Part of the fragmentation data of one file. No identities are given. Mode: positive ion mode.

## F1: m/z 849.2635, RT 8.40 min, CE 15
277.049;100
585.150;43
295.059;13
321.039;13
541.160;4

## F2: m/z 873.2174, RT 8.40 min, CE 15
609.107;100
529.150;60
567.176;8
572.175;6
315.756;5
655.277;5
127.950;5
511.482;5
619.792;4
201.240;4
745.360;4
572.876;4
710.917;4
615.572;4
457.984;4
440.343;4
345.127;4
247.250;4

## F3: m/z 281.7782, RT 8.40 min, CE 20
107.049;100
217.039;65
259.049;35
182.118;32
238.056;23
241.039;17

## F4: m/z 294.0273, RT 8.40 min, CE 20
271.011;100
253.001;18
94.032;14
77.006;12
161.065;10
281.007;10
209.011;9
210.990;4
181.016;4
88.039;3
294.028;3

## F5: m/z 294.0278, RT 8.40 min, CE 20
271.012;100
288.880;13
253.001;10
269.911;5
251.899;5
270.870;5
294.028;4
223.904;4
209.011;4
161.065;4
210.990;3
181.016;3
281.008;3

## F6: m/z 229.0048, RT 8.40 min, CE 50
158.988;100
116.966;32
115.982;16
140.977;7
70.065;7
80.945;5
91.054;5
56.965;4
98.956;4

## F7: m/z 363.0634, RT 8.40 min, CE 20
278.046;100
259.076;48
277.086;18
305.158;11
296.057;8
274.040;6
321.076;5
194.001;5

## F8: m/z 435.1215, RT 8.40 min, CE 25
303.066;100
312.071;18
435.121;7
281.071;6
294.060;5

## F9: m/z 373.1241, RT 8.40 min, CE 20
180.064;100
86.095;6
197.080;5
185.055;5
181.068;4
162.054;4
189.122;4
132.100;4
242.077;3

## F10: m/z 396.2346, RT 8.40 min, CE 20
114.066;100
332.996;4
187.145;3

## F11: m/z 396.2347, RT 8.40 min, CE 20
114.067;100
221.081;4

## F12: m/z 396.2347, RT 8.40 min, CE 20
114.066;100
378.066;20
220.098;11
350.070;7
251.103;6
220.133;6
220.067;5
221.093;5
233.011;5
167.107;5
281.114;4
254.012;4
221.080;4
185.118;4
272.022;4
238.039;4
332.126;3
217.039;3
379.068;3

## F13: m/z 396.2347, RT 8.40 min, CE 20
114.067;100

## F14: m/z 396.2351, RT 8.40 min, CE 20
114.066;100
187.145;5

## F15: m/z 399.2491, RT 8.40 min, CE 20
117.085;100
223.095;12
223.060;9
278.046;6
199.073;4
299.162;4

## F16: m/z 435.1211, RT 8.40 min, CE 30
303.065;100
312.071;16
281.070;16
294.060;12

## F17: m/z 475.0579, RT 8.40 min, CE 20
395.102;100
332.996;20
475.059;16
217.038;8
314.985;4
351.008;4
253.038;4
154.974;4
354.145;3
188.232;3

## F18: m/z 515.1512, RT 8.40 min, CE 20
305.157;100

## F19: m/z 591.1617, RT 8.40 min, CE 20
591.167;100
437.094;55
345.056;41
573.148;25
327.045;23
305.157;16
283.041;13
280.121;10
445.087;10
287.101;9
178.227;8
301.067;8
438.079;7
556.121;7
555.132;6
319.052;6
345.103;6
455.104;5
574.536;5
370.062;5
134.928;4
278.047;4
390.428;4
371.371;4
327.116;4
275.150;4
77.008;4
507.246;4

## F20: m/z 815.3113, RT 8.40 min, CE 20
551.200;100
507.209;9
178.228;7
446.194;7
471.108;7
328.151;6
463.219;5
329.134;5
551.084;5
533.191;4
567.175;4
260.979;4
379.149;3
700.416;3
104.994;3
684.851;3

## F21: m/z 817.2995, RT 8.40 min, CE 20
553.189;100
307.087;20
553.082;11
287.100;10
319.037;4
425.129;3
277.049;3
552.976;3

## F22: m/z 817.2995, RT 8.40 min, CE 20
553.189;100
307.087;17
553.081;14
287.102;14
552.976;7
552.202;4
571.066;4
275.048;4
319.038;4
293.058;4
536.160;3

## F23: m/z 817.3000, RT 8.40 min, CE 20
553.189;100
307.088;17
553.083;15
287.101;13
552.977;7
552.202;6
425.129;5
571.067;5
473.123;5
277.047;4
535.172;4
242.038;4
485.818;4
722.198;4
666.408;3
757.459;3
782.821;3
754.834;3
117.159;3
277.970;3
444.922;3
417.138;3
736.764;3
308.149;3

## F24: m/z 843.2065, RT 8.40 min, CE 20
499.138;100
579.095;78
321.075;21
287.100;12
178.226;10
274.092;6
303.066;6
259.076;4
339.086;3
567.174;3

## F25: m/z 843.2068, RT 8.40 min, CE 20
499.140;100
579.096;99
321.077;24
287.101;14
567.176;8
259.076;6
436.896;6
309.082;6
195.130;5
477.425;5
252.794;5
373.946;5
776.857;5
415.961;5
773.456;5
144.158;5
355.003;5
462.519;5
411.474;5
456.827;5
74.033;4
276.155;4
54.977;4
59.069;4
187.886;3

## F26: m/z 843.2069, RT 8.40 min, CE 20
499.139;100
579.096;79
339.086;14
287.101;14
321.076;13
799.288;5
309.082;5
537.416;5
277.086;5
636.252;5
266.298;5
140.054;5
164.160;5
408.426;5
329.968;4
109.888;4
189.213;4
150.098;4
127.087;4
269.833;4
224.873;3

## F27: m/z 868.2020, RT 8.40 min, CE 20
567.176;100
524.135;56
529.059;38
287.101;31
604.092;20
479.197;14
344.129;13
523.186;10
265.118;10
502.105;8
259.075;8
560.131;8
377.850;6
645.042;6
158.839;6
126.070;6
675.419;6
326.956;6
295.848;6
551.158;6
823.056;6
110.885;6
446.828;6
630.778;6
105.910;6
174.109;5
763.289;5
130.051;5

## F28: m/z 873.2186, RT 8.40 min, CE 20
529.151;100
287.101;23
609.107;22
485.159;18
321.077;8
567.175;7
259.076;5
127.087;4
265.119;4
791.596;4
673.939;4
113.095;4
312.364;4
52.070;4
144.039;4
388.832;3
832.020;3
255.859;3
190.088;3
466.918;3

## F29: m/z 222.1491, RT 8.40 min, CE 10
222.149;100
222.113;3
222.087;3
222.074;2

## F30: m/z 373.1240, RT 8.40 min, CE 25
180.064;100
185.054;8
162.054;6
197.079;6
86.095;5
181.068;5

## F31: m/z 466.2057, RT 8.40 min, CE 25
363.167;100
234.124;90
216.114;36
381.177;32
259.076;29
466.204;20
290.139;13
290.102;9
260.103;9
360.168;8
178.229;7
277.088;6
278.048;5
130.050;5
462.773;5
274.040;5
162.879;5
209.160;5
334.030;5
181.882;5
311.052;5
415.484;5
429.067;5
295.061;5
293.219;5
145.838;5
224.055;4
272.128;4

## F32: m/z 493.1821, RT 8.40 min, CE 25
198.091;100
317.150;6
178.225;5
424.001;4
299.104;4
86.060;3
321.077;3

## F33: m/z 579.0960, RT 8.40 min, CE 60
134.013;100
116.002;86
218.049;72
206.049;56
259.076;37
97.992;34
56.965;28
191.038;26
188.039;22
260.060;22
236.060;19
224.059;18
192.033;11
253.039;11
232.065;11
160.028;10
152.023;9
142.018;9
209.049;8
278.070;8
242.049;7
158.013;7
230.049;6
277.086;6
275.071;6
70.065;5
271.049;4
84.044;4

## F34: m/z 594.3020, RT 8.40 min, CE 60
114.066;100

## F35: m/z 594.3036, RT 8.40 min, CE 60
114.066;100
234.021;3

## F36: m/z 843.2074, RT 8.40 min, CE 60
116.002;100
259.075;91
134.013;88
218.049;88
206.049;67
97.992;47
260.060;36
188.038;34
56.965;30
191.038;26
224.059;23
192.034;16
236.060;15
142.018;14
160.028;13
253.038;13
242.049;11
277.086;11
232.065;9
275.070;8
230.049;7
278.070;7
248.059;6
84.045;6
159.044;5
140.002;4
114.994;4
158.013;4

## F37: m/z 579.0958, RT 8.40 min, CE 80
56.965;100
134.013;83
116.002;78
97.992;31
191.038;24
218.049;22
206.049;14
114.994;13
96.984;12
158.013;10
192.033;10
224.059;9
160.028;8
140.002;8
142.018;7
91.054;6
232.064;6
209.048;5
188.038;5
177.022;4
133.005;4
152.023;4
236.060;3
74.976;3
84.044;3
169.005;3

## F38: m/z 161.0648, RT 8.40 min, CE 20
161.065;100
139.052;57
126.044;17
132.970;10
148.057;4
116.975;4
117.039;3
150.980;3
113.036;2
104.031;2

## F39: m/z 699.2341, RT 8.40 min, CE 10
435.122;100
265.118;12
567.176;10
567.681;8
103.074;4
435.088;4
339.834;3
555.088;3
268.949;3
494.309;3
563.304;3

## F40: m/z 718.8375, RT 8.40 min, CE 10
718.836;100
287.100;9
265.118;7
477.355;5
456.036;5
675.218;5
435.140;5
553.452;5
539.870;5
184.894;4
469.885;4
119.857;3
261.125;3
374.321;3

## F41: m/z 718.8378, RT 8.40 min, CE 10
718.836;100
586.150;11
265.118;10
376.231;6
110.084;6
287.099;6
235.023;6
176.836;6
252.133;6
339.204;5
162.074;5
126.068;5
110.898;5
542.362;5
428.093;5
559.530;5
112.077;5
311.731;5
708.898;5

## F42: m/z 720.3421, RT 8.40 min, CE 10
720.340;100
189.086;13
287.100;7
538.381;7
473.660;7
296.741;7
272.781;6
549.649;6
665.565;6
345.417;6
374.691;6
581.800;6
168.048;6
199.892;5
491.043;5
369.876;5
687.040;5
298.182;5
306.774;4
315.677;4
344.986;4
54.997;3
75.927;3

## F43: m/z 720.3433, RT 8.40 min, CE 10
720.342;100
189.087;17
369.883;8
311.744;7
264.737;7
223.214;7
689.130;7
104.934;7
341.741;6
600.806;6
345.335;6
116.155;6
179.211;6
134.169;5
175.946;4
152.815;4
56.903;3

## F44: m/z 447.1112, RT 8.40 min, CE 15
315.056;100
447.110;23
387.078;21
438.105;9
178.227;7
401.111;6
345.056;6
85.101;5
327.046;5
379.085;4
247.107;4
136.075;4
240.168;4
130.091;3
406.024;3
78.945;3
111.078;3

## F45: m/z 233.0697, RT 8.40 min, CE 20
163.028;100
207.054;68
189.044;52
210.021;45
233.070;38
119.002;25
145.017;22
181.039;12
137.012;8
100.991;8
208.006;6
210.044;5
231.054;5
187.028;5
91.054;4
56.965;4
165.000;4
205.039;4
215.089;3
192.011;3
161.012;3

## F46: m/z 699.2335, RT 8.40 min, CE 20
435.121;100
265.118;8
287.100;3
303.066;3

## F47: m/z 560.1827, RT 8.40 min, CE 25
428.127;100
296.071;21
307.087;19
419.123;17
397.161;12
259.076;12
305.077;11
178.227;8
436.109;8
553.188;6
410.116;5
277.085;4
560.185;3
425.130;3

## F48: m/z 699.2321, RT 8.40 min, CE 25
435.121;100
303.066;27
312.072;6

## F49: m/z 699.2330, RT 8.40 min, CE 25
435.121;100
303.066;23
312.071;5

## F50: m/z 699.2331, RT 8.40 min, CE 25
435.121;100
303.065;19
312.071;9

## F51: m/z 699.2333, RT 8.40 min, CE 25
435.121;100
303.066;62
312.071;15
277.049;5
435.155;5
353.197;4
56.067;4
340.668;3
415.478;3
110.916;3
619.552;3
357.443;3
79.993;3
592.059;3

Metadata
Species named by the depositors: Homo sapiens
Data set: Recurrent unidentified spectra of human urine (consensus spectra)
